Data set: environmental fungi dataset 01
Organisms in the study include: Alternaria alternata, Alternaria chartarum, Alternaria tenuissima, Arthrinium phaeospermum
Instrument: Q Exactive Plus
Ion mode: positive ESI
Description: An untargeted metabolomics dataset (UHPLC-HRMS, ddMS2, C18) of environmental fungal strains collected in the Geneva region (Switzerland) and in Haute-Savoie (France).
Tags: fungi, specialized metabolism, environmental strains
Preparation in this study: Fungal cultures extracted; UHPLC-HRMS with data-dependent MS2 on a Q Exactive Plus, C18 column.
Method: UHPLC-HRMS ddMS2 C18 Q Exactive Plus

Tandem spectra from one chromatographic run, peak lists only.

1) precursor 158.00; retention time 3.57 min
over 50%: m/z 97.008, 125.003
15 to 50%: m/z 106.992
up to 15%: m/z 78.998, 102.092, 139.018, 148.018, 158.003

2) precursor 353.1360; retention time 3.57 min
over 50%: m/z 353.136
15 to 50%: m/z 309.146
up to 15%: m/z 88.124, 300.955, 334.143

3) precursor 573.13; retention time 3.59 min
over 50%: m/z 270.089
15 to 50%: m/z 227.070, 255.065
up to 15%: m/z 261.031, 289.026, 304.049, 573.130

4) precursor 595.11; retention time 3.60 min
over 50%: m/z 292.071, 595.112
15 to 50%: m/z 326.033
up to 15%: m/z 55.959, 67.055, 281.703, 332.163, 398.846, 577.284

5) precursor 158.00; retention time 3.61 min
over 50%: m/z 125.003
15 to 50%: m/z 78.998, 97.008, 106.992
up to 15%: m/z 102.092, 139.018, 148.019, 158.003

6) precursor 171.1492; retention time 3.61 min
over 50%: m/z 72.045, 89.072, 171.149
up to 15%: m/z 53.940, 55.055, 69.071, 83.086, 97.008, 120.024, 126.956, 128.951, 130.008, 144.966, 148.019, 153.127

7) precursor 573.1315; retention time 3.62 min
over 50%: m/z 270.089
15 to 50%: m/z 227.070, 255.065
up to 15%: m/z 67.015, 261.031, 289.025, 304.049, 573.129

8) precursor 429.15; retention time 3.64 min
over 50%: m/z 67.055, 95.050, 411.144, 429.155
15 to 50%: m/z 98.985, 231.101, 383.148
up to 15%: m/z 65.039, 107.049, 115.092, 135.044, 152.040, 167.056, 181.049, 197.095, 201.091, 210.924, 241.009, 249.112, 297.075, 325.068, 343.083, 393.136, 401.160

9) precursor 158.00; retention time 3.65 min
over 50%: m/z 97.008, 125.003
15 to 50%: m/z 78.998, 106.992
up to 15%: m/z 102.092, 139.018, 148.019, 158.003

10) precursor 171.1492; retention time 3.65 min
over 50%: m/z 72.045, 89.072, 171.149
15 to 50%: m/z 83.086
up to 15%: m/z 55.055, 65.995, 69.071, 88.953, 97.008, 120.024, 126.955, 130.008, 144.965, 148.019

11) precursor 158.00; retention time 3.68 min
over 50%: m/z 125.003
15 to 50%: m/z 97.008, 106.992
up to 15%: m/z 78.998, 102.092, 139.018, 148.018, 158.003

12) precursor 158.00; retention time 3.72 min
over 50%: m/z 125.003
15 to 50%: m/z 97.008, 106.992
up to 15%: m/z 78.998, 102.092, 139.018, 148.018, 158.003

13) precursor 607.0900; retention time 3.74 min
over 50%: m/z 304.050
15 to 50%: m/z 261.031, 289.026

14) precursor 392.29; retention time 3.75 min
over 50%: m/z 149.023
15 to 50%: m/z 57.071, 71.086, 150.027, 167.034
up to 15%: m/z 72.090, 113.133, 121.029, 168.038, 280.162

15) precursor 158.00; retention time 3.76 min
over 50%: m/z 125.003
15 to 50%: m/z 97.008, 106.992
up to 15%: m/z 78.998, 102.092, 139.018, 148.019, 158.003

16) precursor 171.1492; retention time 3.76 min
over 50%: m/z 72.045, 89.072, 171.149
15 to 50%: m/z 83.086
up to 15%: m/z 55.055, 69.071, 97.008, 120.024, 130.008, 144.966, 147.964, 148.019

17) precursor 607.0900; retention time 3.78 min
over 50%: m/z 304.050
15 to 50%: m/z 261.031, 289.026

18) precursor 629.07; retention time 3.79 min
over 50%: m/z 326.032, 629.074
up to 15%: m/z 95.050, 326.069

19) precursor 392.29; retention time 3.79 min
over 50%: m/z 149.023, 150.027
15 to 50%: m/z 71.086, 167.034
up to 15%: m/z 57.071, 72.090, 168.037, 280.163, 315.087

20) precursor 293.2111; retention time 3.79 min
over 50%: m/z 151.112, 177.127, 275.201, 293.212
15 to 50%: m/z 57.071, 71.086, 79.055, 81.071, 91.055, 93.070, 95.049, 99.081, 159.117, 163.112, 257.189
up to 15%: m/z 55.055, 67.055, 69.070, 83.086, 95.086, 107.050, 107.086, 119.086, 131.086, 149.132, 161.096, 209.117, 247.207

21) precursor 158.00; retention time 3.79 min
over 50%: m/z 125.003
15 to 50%: m/z 97.008, 106.992
up to 15%: m/z 78.998, 102.092, 121.008, 139.018, 148.019, 158.003

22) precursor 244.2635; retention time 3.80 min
over 50%: m/z 244.264
up to 15%: m/z 57.071, 62.061, 71.086, 85.102

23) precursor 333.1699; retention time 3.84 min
over 50%: m/z 69.071, 161.060, 231.138, 273.149, 315.159
15 to 50%: m/z 133.065, 149.096, 175.075, 177.091, 191.107, 203.070, 219.102, 297.149, 333.169
up to 15%: m/z 95.050, 105.070, 119.086, 121.101, 147.080, 173.096, 189.091, 217.086, 221.081, 227.143, 241.086, 245.154, 255.138, 287.164

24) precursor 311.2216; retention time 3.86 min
over 50%: m/z 155.107, 275.201, 293.211
15 to 50%: m/z 55.055, 67.055, 71.086, 79.055, 83.086, 93.070, 95.050, 95.086, 99.081, 107.050, 109.101, 119.086, 133.101, 163.112, 175.039, 175.097, 257.190
up to 15%: m/z 69.071, 81.070, 107.086, 111.081, 121.101, 151.112, 159.117, 229.194

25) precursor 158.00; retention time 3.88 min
over 50%: m/z 125.003
15 to 50%: m/z 78.998, 97.008, 106.992
up to 15%: m/z 102.092, 139.018, 148.019, 158.003

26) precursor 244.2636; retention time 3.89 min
over 50%: m/z 244.264
up to 15%: m/z 57.071, 62.061, 71.086, 85.102, 226.254

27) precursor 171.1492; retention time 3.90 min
over 50%: m/z 72.045, 89.072, 171.149
15 to 50%: m/z 83.086
up to 15%: m/z 53.940, 55.055, 69.071, 88.953, 97.008, 107.086, 120.023, 126.956, 129.953, 130.008, 144.966, 148.019

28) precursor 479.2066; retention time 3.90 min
over 50%: m/z 67.055, 95.050
15 to 50%: m/z 479.206
up to 15%: m/z 65.039, 66.086, 231.102, 257.117, 367.156, 417.206, 461.195

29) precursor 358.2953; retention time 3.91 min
over 50%: m/z 131.071
15 to 50%: m/z 67.055, 113.060, 277.217
up to 15%: m/z 85.065, 95.050, 107.915, 295.227

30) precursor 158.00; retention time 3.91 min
over 50%: m/z 125.003
15 to 50%: m/z 97.008, 106.992
up to 15%: m/z 78.998, 102.092, 139.018, 148.019, 158.003

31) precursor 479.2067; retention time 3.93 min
over 50%: m/z 67.055, 95.050
15 to 50%: m/z 479.206
up to 15%: m/z 65.039, 257.118, 367.155, 461.199

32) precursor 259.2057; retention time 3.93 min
over 50%: m/z 105.070, 175.148, 259.206
15 to 50%: m/z 91.055, 241.195
up to 15%: m/z 57.071, 67.055, 69.071, 79.055, 81.070, 83.050, 93.070, 95.086, 97.065, 117.070, 119.086, 129.070, 131.086, 133.101, 145.102, 147.117, 157.101, 159.117, 161.133, 171.117, 175.113, 185.132, 215.180

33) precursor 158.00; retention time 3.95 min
over 50%: m/z 125.003
15 to 50%: m/z 97.008, 106.992
up to 15%: m/z 78.998, 102.092, 139.018, 148.019, 158.003

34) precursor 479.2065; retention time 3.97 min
over 50%: m/z 67.055, 95.050
15 to 50%: m/z 479.206
up to 15%: m/z 65.039, 239.031, 257.042, 367.153, 461.196

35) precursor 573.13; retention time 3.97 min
over 50%: m/z 270.089
15 to 50%: m/z 227.070, 255.065
up to 15%: m/z 261.032, 289.027, 304.050, 573.129

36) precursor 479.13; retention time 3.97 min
over 50%: m/z 67.055, 95.050, 479.131
up to 15%: m/z 65.039, 239.031, 257.042, 257.118, 367.155, 461.196

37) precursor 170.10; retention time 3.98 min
over 50%: m/z 170.097
15 to 50%: m/z 93.058
up to 15%: m/z 55.935, 65.039, 88.969, 92.050, 128.951, 146.962, 146.980, 153.070

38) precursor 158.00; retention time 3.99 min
over 50%: m/z 97.008, 125.003
15 to 50%: m/z 106.992
up to 15%: m/z 78.998, 102.092, 139.018, 148.019, 158.003

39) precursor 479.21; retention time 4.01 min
over 50%: m/z 67.055, 95.050
15 to 50%: m/z 479.207
up to 15%: m/z 65.039, 231.101, 239.032, 257.042, 257.116, 345.688

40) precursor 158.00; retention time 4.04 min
over 50%: m/z 125.003
15 to 50%: m/z 97.008, 106.992
up to 15%: m/z 78.998, 102.092, 139.018, 148.019, 158.003

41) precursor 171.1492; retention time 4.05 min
over 50%: m/z 72.045, 89.072, 171.149
up to 15%: m/z 55.055, 67.013, 69.071, 83.086, 93.053, 93.058, 94.061, 97.008, 126.956, 130.008, 144.966, 148.019

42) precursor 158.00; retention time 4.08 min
over 50%: m/z 125.003
15 to 50%: m/z 97.008, 106.992
up to 15%: m/z 78.998, 102.092, 111.024, 130.008, 139.018, 148.018, 158.003

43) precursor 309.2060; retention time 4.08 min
over 50%: m/z 71.086, 99.081, 193.122, 291.195
15 to 50%: m/z 95.050, 95.086, 151.112, 175.112, 177.091, 179.107, 245.190, 273.186
up to 15%: m/z 55.055, 67.055, 69.071, 79.055, 81.034, 81.070, 91.055, 93.070, 105.070, 107.050, 119.086, 123.044, 123.081, 141.091, 147.117, 309.206

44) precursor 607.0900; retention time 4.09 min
over 50%: m/z 304.050
15 to 50%: m/z 261.032, 289.026

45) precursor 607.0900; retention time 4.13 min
over 50%: m/z 304.050
15 to 50%: m/z 261.031, 289.026

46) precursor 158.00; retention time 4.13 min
over 50%: m/z 125.003
15 to 50%: m/z 97.008, 106.992
up to 15%: m/z 78.998, 102.092, 139.018, 148.019, 158.003

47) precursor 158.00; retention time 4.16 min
over 50%: m/z 125.003
15 to 50%: m/z 97.008, 106.992
up to 15%: m/z 78.998, 102.092, 139.018, 148.019, 158.003

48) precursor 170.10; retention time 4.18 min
over 50%: m/z 170.096
15 to 50%: m/z 93.058, 128.951, 146.961
up to 15%: m/z 55.935, 65.039, 70.958, 88.969, 92.050, 105.955, 111.985, 114.972, 128.971, 146.981

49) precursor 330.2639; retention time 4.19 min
over 50%: m/z 277.216
15 to 50%: m/z 67.055, 69.071, 81.071, 95.086, 165.128, 295.228
up to 15%: m/z 55.055, 56.021, 79.055, 83.086, 91.055, 93.071, 95.050, 105.070, 107.086, 109.102, 119.086, 121.102, 123.081, 133.101, 135.117, 139.112, 143.086, 147.117, 159.101, 161.132, 259.206

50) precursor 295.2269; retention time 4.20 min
over 50%: m/z 277.216
15 to 50%: m/z 67.055, 81.071, 95.086, 165.127, 259.206, 295.227
up to 15%: m/z 55.055, 69.071, 79.055, 83.086, 91.054, 93.071, 95.050, 105.070, 107.086, 109.102, 119.086, 121.102, 133.102, 147.117, 161.133, 175.097, 181.122, 225.043, 231.211, 241.195, 249.221

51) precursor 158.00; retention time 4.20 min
over 50%: m/z 125.003
15 to 50%: m/z 97.008, 106.992
up to 15%: m/z 78.998, 102.092, 139.018, 148.018, 158.003
